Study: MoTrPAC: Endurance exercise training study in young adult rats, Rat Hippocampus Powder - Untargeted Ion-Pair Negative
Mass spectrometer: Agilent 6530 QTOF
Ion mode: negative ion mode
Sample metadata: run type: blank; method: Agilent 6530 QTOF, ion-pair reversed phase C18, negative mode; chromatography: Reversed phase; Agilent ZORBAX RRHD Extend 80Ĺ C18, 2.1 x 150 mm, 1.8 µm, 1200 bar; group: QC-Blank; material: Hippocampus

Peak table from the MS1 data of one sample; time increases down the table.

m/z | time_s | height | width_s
404.086 | 382 | 1.9e3 | 5
628.116 | 382 | 1.8e3 | 4
519.108 | 382 | 1.7e3 | 4
316.064 | 382 | 1.7e3 | 5
647.028 | 382 | 1.6e3 | 11
1013.037 | 382 | 1.4e3 | 6
344.982 | 382 | 1.3e3 | 8
332.027 | 382 | 1.2e3 | 11
498.008 | 382 | 1.1e3 | 11
371.064 | 382 | 1.1e3 | 5
608.048 | 382 | 1.1e3 | 4
250.022 | 382 | 9.9e2 | 9
713.068 | 382 | 9.1e2 | 4
728.049 | 382 | 8.7e2 | 4
437.232 | 382 | 7.4e2 | 5
562.075 | 383 | 1.9e3 | 5
529.054 | 383 | 1.9e3 | 7
598.045 | 383 | 1.9e3 | 5
356.019 | 383 | 1.7e3 | 4
493.026 | 383 | 1.5e3 | 6
631.064 | 383 | 1.5e3 | 4
487.006 | 383 | 1.5e3 | 8
535.070 | 383 | 1.5e3 | 8
455.981 | 383 | 1.5e3 | 11
461.999 | 383 | 1.3e3 | 5
568.091 | 383 | 1.2e3 | 4
662.009 | 383 | 1.2e3 | 15
371.982 | 383 | 1.1e3 | 17
544.036 | 383 | 1.1e3 | 14
495.059 | 383 | 9.8e2 | 5
493.944 | 383 | 9.6e2 | 9
578.031 | 383 | 9.2e2 | 6
722.047 | 383 | 6.8e2 | 4
542.008 | 383 | 1.5e3 | 6
577.975 | 383 | 1.3e3 | 12
490.013 | 383 | 9.9e2 | 7
568.031 | 383 | 9.2e2 | 10
507.003 | 383 | 8.4e2 | 15
338.043 | 383 | 8.1e2 | 7
496.034 | 384 | 1.9e3 | 11
368.154 | 384 | 1.6e3 | 14
174.038 | 384 | 1.5e3 | 11
617.991 | 384 | 1.2e3 | 10
696.011 | 384 | 1.0e3 | 14
702.024 | 384 | 7.8e2 | 12
777.039 | 384 | 7.4e2 | 6
441.035 | 384 | 7.0e2 | 7
405.004 | 384 | 6.9e2 | 7
374.016 | 385 | 1.7e3 | 12
573.990 | 385 | 1.5e3 | 19
447.968 | 385 | 1.4e3 | 9
622.981 | 385 | 1.3e3 | 4
626.041 | 385 | 9.1e2 | 7
615.000 | 385 | 8.1e2 | 8
435.961 | 385 | 7.6e2 | 14
735.045 | 385 | 7.2e2 | 8
450.001 | 386 | 1.2e3 | 13
1038.933 | 386 | 1.1e3 | 28
462.034 | 386 | 9.7e2 | 12
539.012 | 386 | 9.5e2 | 8
697.976 | 386 | 9.2e2 | 7
622.000 | 386 | 9.0e2 | 17
458.973 | 386 | 8.2e2 | 9
566.977 | 386 | 8.2e2 | 7
633.933 | 386 | 7.1e2 | 10
495.975 | 386 | 6.6e2 | 9
631.952 | 387 | 9.5e2 | 11
428.980 | 387 | 9.3e2 | 5
957.968 | 387 | 8.8e2 | 15
652.923 | 387 | 7.3e2 | 11
723.951 | 387 | 6.9e2 | 8
502.050 | 388 | 1.3e3 | 14
653.961 | 388 | 1.1e3 | 14
673.933 | 388 | 9.2e2 | 9
602.966 | 388 | 7.7e2 | 8
494.930 | 389 | 1.1e3 | 6
710.876 | 389 | 7.2e2 | 6
740.929 | 390 | 1.0e3 | 9
158.939 | 390 | 9.0e2 | 25
681.968 | 390 | 8.9e2 | 13
648.971 | 390 | 8.5e2 | 5
724.926 | 390 | 8.1e2 | 8
581.988 | 391 | 1.3e3 | 8
574.951 | 391 | 1.0e3 | 6
684.929 | 391 | 9.4e2 | 6
514.957 | 391 | 8.5e2 | 7
547.991 | 392 | 9.1e2 | 6
605.977 | 392 | 8.9e2 | 11
499.987 | 393 | 1.3e3 | 14
658.939 | 393 | 1.3e3 | 13
445.010 | 393 | 1.1e3 | 12
282.958 | 393 | 9.8e2 | 8
609.016 | 393 | 9.1e2 | 9
758.912 | 393 | 8.2e2 | 13
615.036 | 393 | 7.1e2 | 11
553.073 | 394 | 1.4e3 | 8
287.080 | 394 | 1.3e3 | 7
716.931 | 394 | 1.2e3 | 17
484.967 | 394 | 1.1e3 | 10
500.955 | 394 | 1.0e3 | 6
